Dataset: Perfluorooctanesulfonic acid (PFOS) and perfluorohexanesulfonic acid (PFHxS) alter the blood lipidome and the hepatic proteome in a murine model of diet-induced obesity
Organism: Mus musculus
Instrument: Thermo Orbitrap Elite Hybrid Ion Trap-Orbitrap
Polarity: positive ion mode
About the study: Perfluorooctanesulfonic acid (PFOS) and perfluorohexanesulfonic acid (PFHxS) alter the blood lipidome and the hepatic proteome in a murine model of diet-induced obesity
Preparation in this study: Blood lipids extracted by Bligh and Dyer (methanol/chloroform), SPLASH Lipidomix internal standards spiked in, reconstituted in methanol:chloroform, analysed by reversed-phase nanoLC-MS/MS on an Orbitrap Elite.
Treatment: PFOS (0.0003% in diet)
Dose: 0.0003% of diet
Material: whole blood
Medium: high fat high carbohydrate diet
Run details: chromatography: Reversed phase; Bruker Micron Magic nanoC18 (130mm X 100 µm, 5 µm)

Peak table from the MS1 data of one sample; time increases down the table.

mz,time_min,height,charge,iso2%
475.849,3.65,2.1e3,-,-
355.900,3.65,2.0e3,-,-
378.816,3.65,2.0e3,-,-
722.864,3.65,2.0e3,-,-
507.787,3.65,1.9e3,-,-
695.742,3.65,1.9e3,-,-
420.784,3.65,1.7e3,-,-
480.805,3.65,1.7e3,-,-
504.782,3.65,1.6e3,-,-
512.742,3.65,1.5e3,-,-
721.802,3.65,1.5e3,-,-
737.729,3.65,1.5e3,-,-
602.914,3.65,1.4e3,-,-
580.764,3.65,1.2e3,-,-
523.133,3.65,1.2e3,-,-
601.853,3.65,1.2e3,-,-
540.733,3.65,1.2e3,-,-
575.793,3.65,1.1e3,-,-
736.668,3.65,1.1e3,-,-
474.788,3.65,1.0e3,-,-
394.831,3.65,1.0e3,-,-
450.888,3.65,1.0e3,-,-
379.878,3.65,9.2e2,-,-
470.894,3.65,9.2e2,-,-
493.810,3.65,8.8e2,-,-
961.701,3.65,8.2e2,-,-
481.903,3.65,7.8e2,-,-
391.785,3.65,7.5e2,-,-
369.803,3.65,7.4e2,-,-
414.775,3.67,1.1e3,-,-
459.172,3.67,8.4e2,-,-
433.889,3.67,7.2e2,-,-
428.891,3.75,4.2e3,-,-
430.853,3.75,9.8e2,-,-
436.879,3.75,8.1e2,-,-
424.897,3.80,1.4e3,-,-
436.890,3.83,1.0e3,-,-
360.032,3.83,9.6e2,1,-
669.173,3.85,1.9e3,-,-
454.901,3.85,1.0e3,-,-
560.872,4.01,9.9e2,-,-
430.914,4.04,7.6e2,-,-
391.284,4.09,1.2e3,-,-
616.140,4.22,1.2e3,-,-
559.131,4.22,1.0e3,-,-
358.071,4.25,1.2e3,-,-
853.249,4.28,5.4e3,-,-
855.206,4.28,5.4e3,1,-
1038.271,4.28,3.7e3,-,-
1072.307,4.28,2.8e3,-,-
1111.289,4.28,2.1e3,-,-
834.220,4.28,1.6e3,-,-
596.154,4.28,1.3e3,-,-
799.183,4.28,1.3e3,-,-
687.200,4.28,1.2e3,-,-
702.213,4.28,9.8e2,-,-
801.182,4.28,8.0e2,-,-
615.139,4.32,2.7e3,-,-
506.086,4.32,1.7e3,-,-
527.069,4.32,1.4e3,1,-
965.251,4.32,1.2e3,-,-
436.880,4.32,6.9e2,-,-
371.316,4.37,1.3e3,-,-
374.102,4.37,1.1e3,-,-
375.053,4.37,9.1e2,-,-
544.118,4.37,7.0e2,-,-
356.073,4.39,5.4e3,-,-
1037.270,4.39,4.2e3,-,-
1039.269,4.39,3.4e3,-,-
857.204,4.39,3.3e3,-,-
1112.290,4.39,2.6e3,-,-
890.233,4.39,1.2e3,1,-
447.123,4.43,3.0e3,-,-
373.104,4.43,2.2e3,-,-
465.143,4.45,1.3e3,-,-
449.121,4.45,8.3e2,-,-
972.673,4.52,8.0e2,-,-
982.584,4.54,7.6e2,-,-
540.159,4.59,1.4e3,-,-
533.191,4.59,1.1e3,-,-
522.114,4.59,8.0e2,-,-
543.117,4.61,1.9e3,-,-
617.137,4.61,8.5e2,-,-
670.173,4.64,1.0e3,-,-
492.052,4.64,1.0e3,-,-
617.780,4.64,8.0e2,-,-
799.183,4.71,1.2e4,1,60
1112.289,4.71,1.1e4,1,-
1111.288,4.71,8.5e3,-,-
998.288,4.71,7.9e3,-,-
1186.308,4.71,7.5e3,1,-
741.195,4.71,7.4e3,1,40
864.266,4.71,7.2e3,-,-
1220.344,4.71,6.5e3,1,-
1148.326,4.71,5.8e3,-,-
963.251,4.71,5.7e3,-,-
579.106,4.71,5.6e3,-,-
889.232,4.71,5.5e3,-,-
924.269,4.71,5.4e3,-,-
1223.345,4.71,5.3e3,-,-
